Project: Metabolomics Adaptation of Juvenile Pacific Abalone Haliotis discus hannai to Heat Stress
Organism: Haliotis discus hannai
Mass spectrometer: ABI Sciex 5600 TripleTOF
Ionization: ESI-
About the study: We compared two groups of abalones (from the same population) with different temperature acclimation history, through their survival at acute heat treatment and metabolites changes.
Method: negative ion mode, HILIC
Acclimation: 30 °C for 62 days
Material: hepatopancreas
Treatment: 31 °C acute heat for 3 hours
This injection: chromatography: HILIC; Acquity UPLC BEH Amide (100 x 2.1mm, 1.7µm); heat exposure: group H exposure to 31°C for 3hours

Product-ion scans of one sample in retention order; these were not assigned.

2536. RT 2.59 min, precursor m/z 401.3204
strong (>30%): 283.271 243.061 208.992 207.990 200.053 156.980 153.028 102.057 59.017
medium (5-30%): 269.000 255.231 192.010 155.966 153.986 138.966 137.984 113.060 111.988 111.022 110.024 79.962 61.988

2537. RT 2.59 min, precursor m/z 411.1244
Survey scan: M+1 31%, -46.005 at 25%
strong (>30%): 167.034 123.045
medium (5-30%): 382.906 122.038 108.019
weak (<5%): 137.021 92.925 79.960 59.015

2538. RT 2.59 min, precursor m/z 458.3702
strong (>30%): 255.229 59.014

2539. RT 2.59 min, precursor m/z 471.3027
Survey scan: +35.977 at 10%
strong (>30%): 341.258 255.227
medium (5-30%): 439.251 365.060 350.110 342.071 323.247 283.108 268.230 267.230 243.059 242.181 227.102 226.987 226.053 213.091 205.027 200.047 135.077 111.022 61.989 59.011

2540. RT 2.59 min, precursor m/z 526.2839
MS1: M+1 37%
strong (>30%): 301.215 257.227
medium (5-30%): 526.279 341.256 330.245 325.023 282.029 281.048 244.066 243.063 242.043 200.059 196.039 140.012 111.020 44.998
weak (<5%): 201.060 192.037 153.040 126.021 124.973 122.970

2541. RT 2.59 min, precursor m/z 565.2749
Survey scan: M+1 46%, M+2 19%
strong (>30%): 523.246 521.248 493.225 399.153 358.158 301.212 297.114 267.115 253.136
medium (5-30%): 547.242 505.210 499.292 485.255 481.212 479.244 388.204 386.204 243.079 241.133 200.055 124.987 112.952

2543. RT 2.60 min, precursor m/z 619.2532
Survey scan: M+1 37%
strong (>30%): 543.206 515.205
medium (5-30%): 587.201 581.233 575.221 545.238 485.187
weak (<5%): 557.201 525.183 516.214 501.241 498.194 495.112 458.149 243.065 195.944 75.009

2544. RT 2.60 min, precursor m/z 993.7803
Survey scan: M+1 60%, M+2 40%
strong (>30%): 619.221 575.211 543.215 515.199
medium (5-30%): 957.649 587.184 582.274 543.612 479.210 474.248 468.187 449.316 416.756 353.114 327.071 326.185 313.033 305.059 244.068 243.065 208.844 194.023

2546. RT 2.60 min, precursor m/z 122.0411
strong (>30%): 107.034 95.016 94.035 93.036 90.010 81.960 79.958 77.963 68.016 66.034 61.998 51.026 50.005

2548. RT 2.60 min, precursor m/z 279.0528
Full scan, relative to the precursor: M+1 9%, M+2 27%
strong (>30%): 200.055 111.020 110.023 41.999
medium (5-30%): 243.059 153.030 152.034 140.035 122.026 82.030
weak (<5%): 66.034

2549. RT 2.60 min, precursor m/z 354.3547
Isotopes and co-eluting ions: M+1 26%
strong (>30%): 200.059 111.023 110.024
medium (5-30%): 255.225 243.065 204.006 201.058 158.095 155.046 153.897 153.026 152.034 140.037 138.012 126.029 122.027 108.046 96.963 82.027 61.989 55.015 47.996

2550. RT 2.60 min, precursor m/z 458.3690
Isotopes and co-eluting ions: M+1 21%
strong (>30%): 255.231 59.014

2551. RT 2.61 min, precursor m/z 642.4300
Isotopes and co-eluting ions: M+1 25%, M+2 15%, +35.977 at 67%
strong (>30%): 255.229 243.057
medium (5-30%): 200.057 111.016
weak (<5%): 592.361 283.089 152.039 137.987 59.015

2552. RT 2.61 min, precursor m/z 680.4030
strong (>30%): 606.367 281.033 243.061 136.072
medium (5-30%): 595.272 392.145 280.170 280.050 279.032 257.067 255.234 245.077 244.072 200.053 180.063 143.074 137.994 135.081 134.076 122.971 115.035 111.022

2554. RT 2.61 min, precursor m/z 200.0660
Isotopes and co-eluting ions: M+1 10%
strong (>30%): 164.829 156.136 154.120 127.050 125.990 125.015 124.010 122.077 114.036 113.030 110.029 98.021 95.969 95.016 94.035 82.025 79.962 66.037 61.991 58.031 56.979 41.999

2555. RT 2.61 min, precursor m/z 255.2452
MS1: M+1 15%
strong (>30%): 237.214 61.992 59.014 41.999
medium (5-30%): 159.023 157.025 153.013 151.051 137.049 133.018 130.095 113.060 112.003 104.963 101.067 100.079 99.924 98.020 84.021 80.968 61.019 43.021

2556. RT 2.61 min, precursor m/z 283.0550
strong (>30%): 255.234 202.062 112.029 110.030
medium (5-30%): 211.037 154.031 152.032 142.031 137.010 111.020 107.978 106.983 96.924 92.930 87.005 82.026 79.955 61.991 59.013 57.032 44.998 42.000

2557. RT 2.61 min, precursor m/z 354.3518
strong (>30%): 283.259 193.092 191.034 167.075 162.015 156.107 151.895 149.030 148.862 137.074 136.005 129.057 120.042 116.964 111.023 103.041 96.964 79.957 61.974 60.019 59.011 42.001

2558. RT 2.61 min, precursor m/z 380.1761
strong (>30%): 200.065 135.972 135.032 130.089 122.985 94.980
medium (5-30%): 344.073 320.114 306.100 267.085 191.063 182.058 137.990 134.898 123.975 118.967 113.025 108.909 102.849 82.949 79.967 61.987

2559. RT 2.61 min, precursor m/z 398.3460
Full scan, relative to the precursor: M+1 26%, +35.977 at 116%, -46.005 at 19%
strong (>30%): 255.231 153.981
medium (5-30%): 218.105 206.055 135.894 134.899 134.055 127.036 122.984 119.981 113.024 111.020 94.975 92.925 87.003 83.022 82.030 80.967 79.957 76.027 61.991 59.013

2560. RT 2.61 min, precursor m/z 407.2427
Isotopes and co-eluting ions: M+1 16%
strong (>30%): 371.205 369.226 163.040 137.979 122.968 119.036 91.054 79.958 59.016
medium (5-30%): 234.075 225.149 223.111 222.018 220.119 215.007 214.112 213.108 136.008 135.082 134.896 128.987 44.999

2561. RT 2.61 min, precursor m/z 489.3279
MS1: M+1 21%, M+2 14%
strong (>30%): 453.319 451.338 245.063 244.061 243.074 201.048 200.045 167.015 153.039 152.032 124.968 122.973 111.019 94.927 92.932
medium (5-30%): 339.068 328.027 312.146 311.124 309.280 61.987 59.016

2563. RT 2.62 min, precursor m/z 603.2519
strong (>30%): 581.230 565.248 458.233 442.168 420.188 313.123
medium (5-30%): 567.255 559.197 543.216 537.202 535.195 523.246 515.174 483.159 468.147 468.020 457.223 418.168 339.130 335.092 152.997 134.891

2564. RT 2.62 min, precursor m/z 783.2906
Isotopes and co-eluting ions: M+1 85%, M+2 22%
strong (>30%): 780.819 747.371 603.239 565.268 468.135 442.157 404.958 152.992
medium (5-30%): 384.039 360.977 359.057 308.796 301.015 281.132 257.134 195.946 168.028 140.003 137.989 122.981 113.025 94.980

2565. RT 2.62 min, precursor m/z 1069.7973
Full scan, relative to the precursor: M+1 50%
strong (>30%): 783.255
medium (5-30%): 783.468 759.262 747.736 747.309 745.428 725.239 703.306 671.406 671.165 646.580 632.418 621.205 614.199 609.642 603.184 563.225 396.261 369.820 266.803 266.018 92.923

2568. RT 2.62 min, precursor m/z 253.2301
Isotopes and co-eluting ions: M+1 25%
strong (>30%): 161.010 149.034 135.046 133.024 131.030 121.027 113.025 107.034 99.926 99.010 94.029 92.023 91.051 85.026 81.961 80.968 69.034 66.016 60.046 59.018 44.014 42.003

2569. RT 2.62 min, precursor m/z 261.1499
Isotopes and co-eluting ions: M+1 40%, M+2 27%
strong (>30%): 180.986 179.989 178.019 153.972 153.030 150.018 144.862 143.044 140.961 129.051 100.045 98.023 97.064 95.028 93.969 83.049 80.920 65.997 63.963 59.018 58.030 41.998

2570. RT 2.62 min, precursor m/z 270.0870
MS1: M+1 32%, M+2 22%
strong (>30%): 234.062 140.071 137.985 136.007 130.020 126.905 125.024 124.038 122.971 117.022 115.077 111.019 100.045 96.013 92.928 88.043 83.014 80.966 79.956 60.021 55.018 42.001

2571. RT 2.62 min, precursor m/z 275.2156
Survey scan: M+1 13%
strong (>30%): 213.159 201.116 188.072 186.933 183.102 176.053 172.038 168.003 166.016 146.069 145.026 139.115 135.028 126.905 122.001 119.947 119.057 111.022 96.959 95.051 92.913 59.013

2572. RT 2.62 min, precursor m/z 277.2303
strong (>30%): 248.970 236.985 235.971 197.049 189.044 126.021 122.979 116.069 113.034 111.020 108.049 99.875 99.008 91.049 88.039 82.961 82.026 80.969 70.027 61.989 42.001 40.023

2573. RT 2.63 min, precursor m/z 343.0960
strong (>30%): 283.262 98.950 83.048 59.011
medium (5-30%): 283.018 219.088 216.033 212.944 211.147 209.124 207.119 197.116 155.032 143.034 133.992 130.969 130.087 128.112 127.044 124.005 92.929 42.001

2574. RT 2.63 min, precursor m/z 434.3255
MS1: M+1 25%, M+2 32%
strong (>30%): 255.229 190.017 134.075 99.008
medium (5-30%): 398.224 275.210 254.211 253.210 163.015 124.038 122.971 118.020 113.018 111.017 110.023 97.024 95.951 92.923 82.957 79.956 63.994 59.015

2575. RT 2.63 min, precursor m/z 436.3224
strong (>30%): 400.215 314.193 277.214 255.238 215.110 197.091 192.024 191.016 148.047 137.989 136.067 129.020 124.971 124.007 122.984 99.008
medium (5-30%): 103.007 101.012 94.925 88.008 86.036 71.013

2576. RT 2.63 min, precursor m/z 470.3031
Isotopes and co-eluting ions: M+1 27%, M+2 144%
strong (>30%): 267.230 255.236 253.224 134.073 122.976
medium (5-30%): 434.097 278.113 274.127 226.031 196.007 188.990 184.088 152.997 149.041 146.081 144.870 143.049 137.985 136.079 94.980 79.958 78.914

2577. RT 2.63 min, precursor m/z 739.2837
strong (>30%): 703.261
medium (5-30%): 721.229 703.135 701.250 689.422 685.244 669.277 659.277 658.245 657.233 603.222 580.160 547.242 262.050 253.217 240.993 231.009 217.034 180.933 137.989 123.983 122.985

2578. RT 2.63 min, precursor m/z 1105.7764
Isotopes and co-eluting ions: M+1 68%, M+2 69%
strong (>30%): 763.990 739.390 739.183 703.284 701.254 689.370 666.096 659.255 657.261 649.850 648.117 619.151 615.262 563.285 549.249 475.841 281.036 280.052 206.012 200.061 176.031 92.928

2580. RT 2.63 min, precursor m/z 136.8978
strong (>30%): 136.896 99.925
medium (5-30%): 101.927 93.037 80.966 79.957 78.919 76.969 59.015
weak (<5%): 94.984 91.042 75.960 68.005 67.028 65.998 45.994 42.002

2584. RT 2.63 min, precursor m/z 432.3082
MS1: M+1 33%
strong (>30%): 303.076 253.215 122.979 61.988
medium (5-30%): 388.109 314.061 263.070 258.093 255.943 255.842 255.139 219.096 187.935 140.991 134.073 123.972 97.036 71.019 67.031 66.010 60.019 59.012

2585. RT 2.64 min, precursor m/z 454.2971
strong (>30%): 435.999 386.196 275.212 251.193 210.009 189.079 134.075 124.996 122.974
medium (5-30%): 338.049 337.050 335.151 332.171 319.021 315.160 311.082 306.083 158.079 155.004 152.993 152.022 59.017

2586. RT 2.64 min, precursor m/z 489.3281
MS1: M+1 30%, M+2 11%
strong (>30%): 453.304 451.328 418.148 412.030 410.277 245.063 228.077 195.950 137.984 122.973 92.927 59.011
medium (5-30%): 139.997 136.995 134.896 124.976 120.016 110.029 94.923 79.962 78.920 41.005

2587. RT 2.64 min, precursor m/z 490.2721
strong (>30%): 454.163 452.350 329.117 275.210 246.019 197.053 174.005 134.081 122.976 119.971 92.930 79.957
medium (5-30%): 283.162 154.059 148.045 146.082 140.991 135.041 126.912 121.039 87.009 80.918

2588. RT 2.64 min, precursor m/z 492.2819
strong (>30%): 490.314 448.169 432.356 277.218 275.191 224.067 136.069 134.073 94.927 92.929 79.956
medium (5-30%): 490.003 456.190 454.238 412.184 397.246 360.051 327.124 313.182 138.028 124.991 122.974

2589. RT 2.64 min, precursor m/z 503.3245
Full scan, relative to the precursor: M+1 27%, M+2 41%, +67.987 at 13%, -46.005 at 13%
strong (>30%): 501.735 467.333 467.138 465.309 465.206 441.276 432.356 377.202 336.287 323.154 316.199 308.033 307.269 305.196 278.221 258.983 124.973 122.973 96.967 94.984 79.059 61.991

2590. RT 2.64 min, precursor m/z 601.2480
strong (>30%): 565.245
medium (5-30%): 583.220 563.238 557.175 556.263 551.299 547.202 535.185 525.186 521.219 519.226 503.288 491.102 487.220 480.241 456.208 409.148 357.097 180.931 152.992 122.974 86.023

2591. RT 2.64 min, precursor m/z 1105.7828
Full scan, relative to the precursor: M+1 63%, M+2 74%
strong (>30%): 1069.745 970.044 917.193 862.494 782.343 760.257 749.977 680.979 601.373 579.050 565.221 546.200 456.226 454.975 450.421 357.246 339.050 309.211 265.961 255.121 195.936 122.974

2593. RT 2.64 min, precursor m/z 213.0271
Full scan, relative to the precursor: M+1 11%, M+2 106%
strong (>30%): 175.003 154.031 140.033 110.995 107.032 99.017 96.956 94.925 85.028 83.055 80.962 71.015
medium (5-30%): 72.010 69.035 66.977 61.990 59.016 57.034 55.017 44.999 42.001 40.021

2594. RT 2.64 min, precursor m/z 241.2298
strong (>30%): 225.016 197.039 137.066 133.045 126.015 124.988 122.973 111.019 80.964 74.993 61.988 59.012
medium (5-30%): 96.954 96.009 95.023 92.926 84.003 77.035 72.010 62.988 57.034 42.001

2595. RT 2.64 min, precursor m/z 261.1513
strong (>30%): 124.990 94.979
medium (5-30%): 234.006 217.096 163.993 153.103 134.044 120.972 115.000 112.927 106.986 98.024 90.980 80.916 79.958 78.989 77.963 72.998 60.019 59.016 57.974 42.001

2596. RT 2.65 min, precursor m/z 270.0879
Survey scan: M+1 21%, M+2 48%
strong (>30%): 196.027 190.058 181.097 164.002 162.067 155.083 137.979 136.008 124.977 124.030 122.971 92.927 85.030 83.010 80.964 78.921 72.011 71.013 63.992 61.986 59.010 45.993

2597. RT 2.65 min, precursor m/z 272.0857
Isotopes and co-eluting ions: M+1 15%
strong (>30%): 165.000 164.039 137.984 123.979 121.998 101.026 100.039 95.984 94.998 92.934 92.054 89.023 88.038 87.019 80.963 78.916 74.990 71.995 71.026 61.990 59.017 58.005

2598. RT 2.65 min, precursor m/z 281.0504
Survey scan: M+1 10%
strong (>30%): 111.019 110.023 42.000
medium (5-30%): 243.063 200.053 152.032 140.035 122.024 82.027 66.032
weak (<5%): 245.061 202.060 153.030 112.029

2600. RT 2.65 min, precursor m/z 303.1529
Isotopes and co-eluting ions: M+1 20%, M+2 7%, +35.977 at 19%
strong (>30%): 200.055 111.020 110.024 41.999
medium (5-30%): 243.059 153.030 152.032 140.036 130.082 92.927 82.026
weak (<5%): 169.132 135.028 124.988 122.981 66.036 59.016 46.995

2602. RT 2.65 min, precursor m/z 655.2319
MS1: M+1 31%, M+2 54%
strong (>30%): 619.224 575.235 543.199 431.361
medium (5-30%): 605.346 601.187 597.310 587.211 579.114 573.298 552.141 545.208 539.217 518.950 516.217 515.215 513.210 411.192 237.091 195.944 122.968 115.039

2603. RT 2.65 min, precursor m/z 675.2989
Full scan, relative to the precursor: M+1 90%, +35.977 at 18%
strong (>30%): 657.247 643.232 639.239 625.229 619.203 617.264 595.251 371.118
medium (5-30%): 655.238 621.230 615.206 609.229 599.259 583.220 581.219 579.256 544.126 543.192 539.201 515.215 241.047 122.978

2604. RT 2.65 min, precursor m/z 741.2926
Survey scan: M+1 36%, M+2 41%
strong (>30%): 705.275 703.257 675.267
medium (5-30%): 705.073 703.131 685.255 661.284 659.248 657.254 617.271 590.236 580.210 549.255 547.248 545.215 536.209 503.253 497.218 250.948 128.023 122.976 92.925

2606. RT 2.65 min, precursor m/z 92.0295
strong (>30%): 65.015 59.017
medium (5-30%): 64.009 41.015

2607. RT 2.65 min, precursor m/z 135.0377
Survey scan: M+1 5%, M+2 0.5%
strong (>30%): 92.026 65.014
medium (5-30%): 99.925 66.008

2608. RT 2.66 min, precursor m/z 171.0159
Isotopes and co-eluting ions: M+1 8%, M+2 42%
strong (>30%): 135.031 92.025
medium (5-30%): 65.014

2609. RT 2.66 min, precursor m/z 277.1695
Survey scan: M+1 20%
strong (>30%): 135.028 129.102 92.025 91.053
medium (5-30%): 248.973 216.136 199.043 182.008 171.009 164.072 147.042 141.098 130.089 124.005 122.978 112.071 103.056 65.013 61.988
weak (<5%): 101.051 70.944 41.996

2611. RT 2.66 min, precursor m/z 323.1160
strong (>30%): 78.919
medium (5-30%): 259.069 243.111 181.095 150.027 146.871 139.052 128.891 127.050 124.002 122.982 114.025 112.898 111.025 110.893 100.045 99.045 98.028 96.964 94.982 92.934 59.016

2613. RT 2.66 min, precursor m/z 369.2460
strong (>30%): 124.990 122.976
medium (5-30%): 94.979 79.958
weak (<5%): 96.979 81.952

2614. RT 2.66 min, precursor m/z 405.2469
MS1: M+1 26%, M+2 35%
strong (>30%): 369.223 297.000 187.100 137.984 124.987 122.979
medium (5-30%): 367.206 351.234 342.175 324.200 195.107 161.040 157.088 155.072 127.074 123.977 96.956 80.967 79.960 78.925 61.990 59.011

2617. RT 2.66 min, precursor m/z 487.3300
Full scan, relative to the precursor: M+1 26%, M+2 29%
strong (>30%): 451.331 431.369 243.061 122.976
medium (5-30%): 485.760 451.155 421.191 387.174 324.271 314.185 313.135 308.189 153.994 153.012 145.046 141.063 140.020 137.985 135.031 94.921 92.929 59.015
